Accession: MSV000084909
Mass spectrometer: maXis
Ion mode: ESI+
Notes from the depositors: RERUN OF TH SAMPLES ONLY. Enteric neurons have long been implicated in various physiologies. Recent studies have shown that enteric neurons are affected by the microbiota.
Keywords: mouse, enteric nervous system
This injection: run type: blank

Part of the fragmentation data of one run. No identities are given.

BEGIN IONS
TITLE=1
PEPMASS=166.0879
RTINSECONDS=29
84.9585 100
95.0475 5
103.0524 42
120.0792 68
121.0815 12
124.0870 8
END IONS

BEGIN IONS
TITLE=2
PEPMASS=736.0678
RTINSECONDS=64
115.0366 13
622.0280 12
644.0113 100
645.0154 14
646.0236 8
END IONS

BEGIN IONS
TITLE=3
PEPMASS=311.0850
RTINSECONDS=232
92.0482 19
93.0530 2
108.0429 32
109.0458 3
125.0572 2
127.0489 3
141.0513 4
154.0598 9
155.0673 7
156.0098 41
156.0754 100
157.0119 3
157.0781 7
173.0569 8
218.0214 10
230.0782 4
245.1020 13
246.1044 2
END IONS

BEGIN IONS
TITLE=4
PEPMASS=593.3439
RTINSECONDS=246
175.0283 2
271.1447 3
301.1500 2
316.0497 2
343.1656 83
344.1707 100
345.1733 29
346.1774 3
347.1757 1
466.2351 2
467.2349 1
468.2508 23
469.2545 19
470.2595 7
591.3114 2
END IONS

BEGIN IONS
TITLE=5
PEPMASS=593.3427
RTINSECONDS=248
212.1311 1
271.1501 1
285.1564 2
324.8970 1
325.1484 2
343.1650 89
344.1716 100
345.1755 22
346.1837 3
466.2237 3
467.2372 3
468.2485 20
469.2556 14
470.2584 4
471.2646 2
591.3207 11
END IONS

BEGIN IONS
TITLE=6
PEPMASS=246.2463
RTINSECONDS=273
70.0639 34
84.9565 34
88.0752 94
102.0907 50
106.0838 57
107.0591 33
124.0852 63
130.8859 29
171.9652 21
202.2148 37
202.9581 21
228.2306 100
229.2335 22
END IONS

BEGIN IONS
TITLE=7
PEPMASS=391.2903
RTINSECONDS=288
107.0837 15
133.0995 27
135.1155 32
145.0997 14
147.1161 32
149.1309 17
159.1156 56
161.1309 37
173.1325 20
177.1272 15
193.1223 14
199.1462 14
213.1629 16
227.1787 18
319.2402 13
337.2520 25
355.2619 100
356.2669 19
END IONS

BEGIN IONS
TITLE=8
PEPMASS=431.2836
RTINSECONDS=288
93.0712 44
159.1166 68
176.9996 37
355.2584 100
429.2598 46
END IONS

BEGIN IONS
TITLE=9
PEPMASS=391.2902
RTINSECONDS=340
119.0835 10
121.0995 11
133.1006 15
145.0999 61
147.1161 20
149.1310 19
159.1159 19
161.1308 11
199.1470 28
201.1615 18
213.1639 15
215.1781 17
309.2565 100
310.2618 26
319.2419 11
337.2505 27
355.2625 45
356.2658 17
END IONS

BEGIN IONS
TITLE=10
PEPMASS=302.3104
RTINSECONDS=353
88.0750 67
102.0905 21
106.0867 44
198.9078 13
218.9196 12
234.9324 15
252.9418 16
284.2943 100
285.2991 26
END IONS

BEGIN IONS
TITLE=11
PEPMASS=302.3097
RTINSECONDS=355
88.0760 52
102.0915 53
176.8933 50
258.2736 48
284.2904 100
END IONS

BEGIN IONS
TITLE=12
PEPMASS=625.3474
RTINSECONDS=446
289.9408 1
331.9520 2
351.9580 1
393.9693 4
413.9736 2
415.9708 3
455.9859 2
457.9818 1
475.9960 3
477.9879 6
540.0048 11
541.0091 3
558.0186 5
622.0287 100
623.0322 26
END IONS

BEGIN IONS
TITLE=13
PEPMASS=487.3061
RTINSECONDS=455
263.0499 30
319.1109 100
320.1157 27
375.1714 62
376.1753 26
END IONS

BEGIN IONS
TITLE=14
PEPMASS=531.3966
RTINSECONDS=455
375.1689 100
END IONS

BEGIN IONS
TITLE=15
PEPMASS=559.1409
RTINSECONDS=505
299.0591 95
357.0617 100
END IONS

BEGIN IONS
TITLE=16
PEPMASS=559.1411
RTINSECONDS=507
184.8888 100
END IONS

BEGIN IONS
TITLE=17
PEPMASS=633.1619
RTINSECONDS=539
73.0446 46
211.0960 47
223.0635 100
281.0530 56
299.0699 48
300.0615 63
301.0535 52
357.0695 60
END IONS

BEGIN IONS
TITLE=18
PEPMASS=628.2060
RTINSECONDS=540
167.0556 17
184.8871 14
207.0319 10
223.0613 49
224.0671 10
225.0437 22
281.0508 17
285.0089 30
286.0073 14
299.0591 38
300.0571 13
341.0186 9
355.0672 100
356.0681 34
357.0613 18
359.0269 11
371.0990 32
429.0865 9
END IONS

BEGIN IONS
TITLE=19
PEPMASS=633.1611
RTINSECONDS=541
162.9064 46
184.8888 35
225.0595 41
226.0413 28
301.0628 60
355.0677 50
357.0661 100
END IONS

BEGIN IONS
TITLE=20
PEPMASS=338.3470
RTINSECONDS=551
81.0685 44
83.0835 70
93.0682 46
95.0849 59
97.0638 34
97.0996 100
100.0737 47
107.0835 62
109.0996 45
111.0789 42
114.0903 49
121.0995 82
128.1058 42
135.1156 98
149.1305 69
163.1460 45
303.3037 47
321.3124 49
END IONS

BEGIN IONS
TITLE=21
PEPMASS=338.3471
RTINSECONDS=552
69.0687 40
81.0686 41
83.0841 100
93.0683 40
95.0842 62
97.0632 44
97.0996 83
100.0741 52
107.0838 48
109.0992 51
111.0789 45
111.1152 36
114.0897 58
121.0994 60
128.1054 34
135.1151 84
149.1308 54
303.3025 35
END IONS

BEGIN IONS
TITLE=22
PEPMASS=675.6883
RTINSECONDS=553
69.0701 4
81.0691 4
95.0840 4
111.0780 5
111.1149 6
121.0992 4
135.1147 10
149.1288 4
156.1403 3
226.2151 3
240.2317 3
268.2625 4
303.3039 20
321.3152 31
322.3187 7
338.3405 100
339.3436 24
340.3464 4
END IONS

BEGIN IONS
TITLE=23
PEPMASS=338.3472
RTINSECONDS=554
69.0687 44
83.0840 79
93.0682 42
95.0841 62
97.0634 47
97.0998 100
100.0745 45
107.0837 42
109.0992 41
111.0791 43
111.1152 36
114.0898 54
121.0997 63
125.0946 32
135.1152 72
139.1096 40
149.1311 54
163.1463 32
END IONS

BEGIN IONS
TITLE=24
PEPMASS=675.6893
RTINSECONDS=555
81.0675 6
97.1003 6
121.1021 13
123.1155 9
149.1314 8
163.1459 7
170.1528 7
177.1614 8
184.8885 11
191.1768 7
240.2304 12
284.8110 7
303.3007 21
321.3158 27
338.3419 100
339.3459 24
342.7741 8
613.3887 6
END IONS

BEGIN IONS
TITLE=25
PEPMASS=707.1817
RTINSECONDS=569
184.8876 87
216.9226 72
223.0633 93
284.8129 81
285.0121 88
355.0713 75
356.0851 87
357.0718 100
END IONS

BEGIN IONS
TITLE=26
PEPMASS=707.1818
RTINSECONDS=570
225.0462 34
242.8482 46
283.0510 41
299.0695 57
301.0601 72
355.0733 96
357.0644 100
358.0706 38
359.0284 49
360.0414 38
361.0318 56
372.1003 48
446.7179 36
END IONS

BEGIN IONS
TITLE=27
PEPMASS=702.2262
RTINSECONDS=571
147.0647 11
184.8869 10
223.0614 45
225.0386 13
266.9962 18
281.0477 18
285.0085 16
299.0601 31
300.0614 11
341.0145 16
355.0687 100
356.0684 34
357.0644 18
359.0276 38
360.0218 10
371.0995 20
372.1010 12
429.0849 19
END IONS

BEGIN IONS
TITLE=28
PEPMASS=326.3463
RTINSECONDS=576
115.9618 65
116.9699 48
126.9645 37
192.8704 52
210.8809 76
215.8895 94
217.8824 81
220.8647 62
228.8887 88
230.8647 68
233.8986 78
235.8982 49
238.8795 92
243.8812 100
261.8916 80
284.3324 66
END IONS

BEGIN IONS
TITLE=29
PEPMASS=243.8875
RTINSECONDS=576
83.0596 6
107.0589 7
115.9617 7
124.0849 100
148.0854 28
165.1098 8
202.8659 6
210.8814 19
228.8951 9
230.8861 5
END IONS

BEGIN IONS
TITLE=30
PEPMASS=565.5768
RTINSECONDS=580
164.0820 6
184.8874 6
242.8469 8
281.2961 11
282.2784 100
283.2859 19
284.8098 15
299.3049 26
309.3217 21
310.3101 88
311.3176 14
327.3349 24
328.3396 8
563.3504 6
END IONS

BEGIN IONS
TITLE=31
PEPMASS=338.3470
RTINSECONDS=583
81.0679 30
83.0848 100
93.0682 51
95.0840 54
97.0625 38
97.0997 88
100.0747 42
107.0840 59
109.1006 34
111.0787 55
111.1147 34
114.0899 37
121.0997 59
125.0938 46
135.1152 82
149.1312 60
303.3029 52
321.3161 29
END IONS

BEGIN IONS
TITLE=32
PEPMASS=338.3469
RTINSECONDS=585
69.0686 54
81.0678 48
83.0848 61
93.0687 47
95.0845 70
97.0643 50
97.0999 97
100.0733 61
107.0842 67
109.1001 79
111.0785 59
114.0900 82
121.0995 68
125.0949 48
135.1147 100
149.1310 86
303.3036 59
321.3130 71
END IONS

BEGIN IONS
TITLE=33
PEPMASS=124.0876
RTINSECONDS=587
57.9369 8
79.0516 15
95.0444 5
101.9462 7
106.0621 46
107.0704 30
120.0787 19
121.0873 39
122.0945 100
124.0862 35
END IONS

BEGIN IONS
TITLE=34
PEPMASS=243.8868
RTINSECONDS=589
83.0825 4
107.0599 8
124.0856 100
133.9720 6
148.0866 11
161.9653 4
165.1123 5
192.8732 4
202.8650 7
210.8822 5
228.8933 11
END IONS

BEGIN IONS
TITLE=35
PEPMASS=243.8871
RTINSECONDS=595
74.9352 10
83.0602 13
107.0574 11
115.9618 7
117.9596 4
124.0849 100
133.9759 6
148.0859 14
180.1740 7
184.8856 5
185.0820 6
192.8716 14
200.8713 5
202.1102 5
210.8838 13
228.8945 10
230.8732 8
END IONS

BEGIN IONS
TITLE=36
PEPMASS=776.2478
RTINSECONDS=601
223.0612 51
225.0442 17
266.9979 19
281.0517 16
285.0104 33
297.0839 21
299.0620 42
300.0610 13
341.0150 19
355.0685 100
356.0674 39
357.0685 40
359.0294 57
360.0294 12
371.0945 49
371.1385 15
372.0969 35
429.0880 35
END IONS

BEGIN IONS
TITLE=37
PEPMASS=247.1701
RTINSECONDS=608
66.0334 3
76.9312 3
83.0609 2
107.0593 11
124.0853 100
125.0855 5
135.9689 5
148.0862 22
165.1125 4
195.8707 2
212.8772 5
END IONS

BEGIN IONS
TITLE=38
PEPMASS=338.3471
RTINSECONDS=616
69.0687 34
81.0688 49
83.0839 84
86.0589 38
95.0844 66
97.0638 39
97.0996 83
100.0744 35
109.0992 34
111.0793 48
114.0899 50
121.0995 100
128.1051 31
135.1159 51
139.1107 37
149.1310 54
163.1452 29
303.3035 39
END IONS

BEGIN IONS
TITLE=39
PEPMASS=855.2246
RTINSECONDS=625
223.0606 23
225.0663 19
281.0494 24
299.0641 41
300.0606 17
301.0595 24
355.0692 97
356.0695 74
357.0667 100
358.0670 17
359.0260 44
360.0291 42
361.0290 33
371.1003 51
372.0985 21
373.0997 20
429.0856 23
431.0861 19
END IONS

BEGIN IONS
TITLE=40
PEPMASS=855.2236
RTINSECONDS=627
190.9008 16
227.0418 17
281.0487 17
285.0094 24
297.0767 22
299.0590 42
300.0632 35
301.0578 32
343.0143 24
355.0672 88
356.0713 100
357.0677 77
358.0637 19
359.0276 41
371.0992 51
372.1020 24
429.0948 23
431.0862 20
END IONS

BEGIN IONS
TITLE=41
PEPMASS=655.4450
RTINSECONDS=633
115.9612 2
123.0414 3
218.9368 2
221.1539 2
235.1274 3
255.1348 2
323.1434 3
417.2367 4
443.2900 4
445.2742 28
446.2706 9
460.2951 100
461.2980 38
462.3004 4
478.3081 4
502.3221 3
END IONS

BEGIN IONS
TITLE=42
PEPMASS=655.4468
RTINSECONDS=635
115.9644 8
181.0790 7
190.8998 7
237.1070 10
255.1289 7
293.1364 7
309.1286 6
445.2704 26
446.2799 11
447.2764 6
460.2928 100
461.2982 35
652.4279 6
END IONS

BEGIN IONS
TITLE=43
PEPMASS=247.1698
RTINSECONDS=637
83.0571 6
107.0600 8
116.9701 4
117.9584 8
124.0855 100
125.0878 13
135.9678 11
148.0858 34
165.1104 6
189.1132 6
194.8657 8
204.8626 5
211.8841 4
212.8785 8
230.8830 4
232.8682 6
END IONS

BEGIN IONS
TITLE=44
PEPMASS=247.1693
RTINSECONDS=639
83.0585 7
107.0591 10
117.9561 6
124.0854 100
125.0914 8
133.9750 5
135.9685 11
148.0860 25
165.1173 6
175.8529 4
176.8552 6
194.8660 4
222.8750 4
230.8892 11
END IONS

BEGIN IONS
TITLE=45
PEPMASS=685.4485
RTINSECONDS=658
80.9469 64
181.0825 100
184.8905 96
197.0750 65
216.9205 79
683.4338 78
683.6321 84
END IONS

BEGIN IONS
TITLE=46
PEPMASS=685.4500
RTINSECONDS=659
123.0398 100
191.0273 64
211.1006 68
222.0851 75
237.1138 80
267.1205 63
323.1471 62
419.2390 62
683.5645 86
683.6331 94
END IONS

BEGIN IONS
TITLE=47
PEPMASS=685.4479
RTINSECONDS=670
80.9479 91
158.9621 95
183.0638 66
203.0310 77
216.9195 94
241.0864 76
323.1418 100
355.1731 64
683.5494 72
683.5909 72
END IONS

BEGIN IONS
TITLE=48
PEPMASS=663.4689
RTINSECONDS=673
80.9447 3
90.9751 4
209.0770 3
215.0245 3
267.1194 3
363.1709 3
383.1399 6
439.2046 27
440.2049 11
495.2662 100
496.2700 36
497.2730 9
551.3268 72
552.3329 27
553.3344 5
607.3905 37
608.3978 17
661.3409 3
END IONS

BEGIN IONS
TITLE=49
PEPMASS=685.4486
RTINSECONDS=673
685.4360 100
END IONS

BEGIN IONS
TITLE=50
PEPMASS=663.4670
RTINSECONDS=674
132.9861 3
137.0539 2
179.0648 3
193.0759 2
262.0722 2
383.1374 5
439.2018 36
440.2081 10
495.2647 100
496.2705 32
497.2729 4
551.3286 79
552.3308 28
553.3317 5
607.3925 44
608.3975 18
609.3971 6
END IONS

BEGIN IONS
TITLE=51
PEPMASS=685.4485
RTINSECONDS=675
685.4362 100
END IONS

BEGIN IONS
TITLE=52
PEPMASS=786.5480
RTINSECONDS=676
122.0951 32
124.0853 100
125.0880 15
158.9656 5
175.0290 3
226.9512 8
288.1524 3
439.1982 3
495.2620 27
496.2640 13
551.3307 23
552.3303 14
607.3923 29
608.3892 11
609.3929 6
663.4564 33
664.4597 15
665.4584 3
END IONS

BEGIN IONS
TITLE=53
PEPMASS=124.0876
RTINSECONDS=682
77.0361 10
79.0528 20
92.0473 5
106.0634 31
107.0705 22
120.0786 21
121.0871 35
122.0940 100
124.0850 12
END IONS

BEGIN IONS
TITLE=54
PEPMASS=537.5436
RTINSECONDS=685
117.9600 3
123.0387 3
132.9852 3
158.9628 5
163.0724 4
193.0868 4
200.9503 3
226.9505 3
281.2960 10
282.2785 100
283.2823 17
299.3064 16
300.3070 3
309.1320 3
318.7873 4
323.1433 2
336.8045 3
351.1768 4
END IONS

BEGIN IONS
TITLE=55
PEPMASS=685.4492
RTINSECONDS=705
90.9746 23
123.0379 27
135.0000 23
148.9782 23
158.9609 100
226.9472 68
243.9399 30
267.1139 23
295.1453 28
683.6463 26
END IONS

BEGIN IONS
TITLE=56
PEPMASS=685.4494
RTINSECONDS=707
123.0406 49
132.9867 57
216.9203 100
223.0878 90
226.9494 88
379.1803 53
683.6401 82
END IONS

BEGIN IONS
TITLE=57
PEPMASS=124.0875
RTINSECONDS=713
77.0392 3
79.0531 14
83.0586 5
94.0633 3
105.0429 5
106.0629 14
107.0709 18
120.0797 8
121.0868 21
122.0945 100
124.0866 6
END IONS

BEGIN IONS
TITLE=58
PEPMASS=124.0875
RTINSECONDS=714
64.9269 5
77.0392 8
79.0525 21
81.0679 4
95.0476 4
105.0437 6
106.0627 20
107.0712 19
108.0739 4
120.0805 7
121.0861 18
122.0945 100
124.0839 10
END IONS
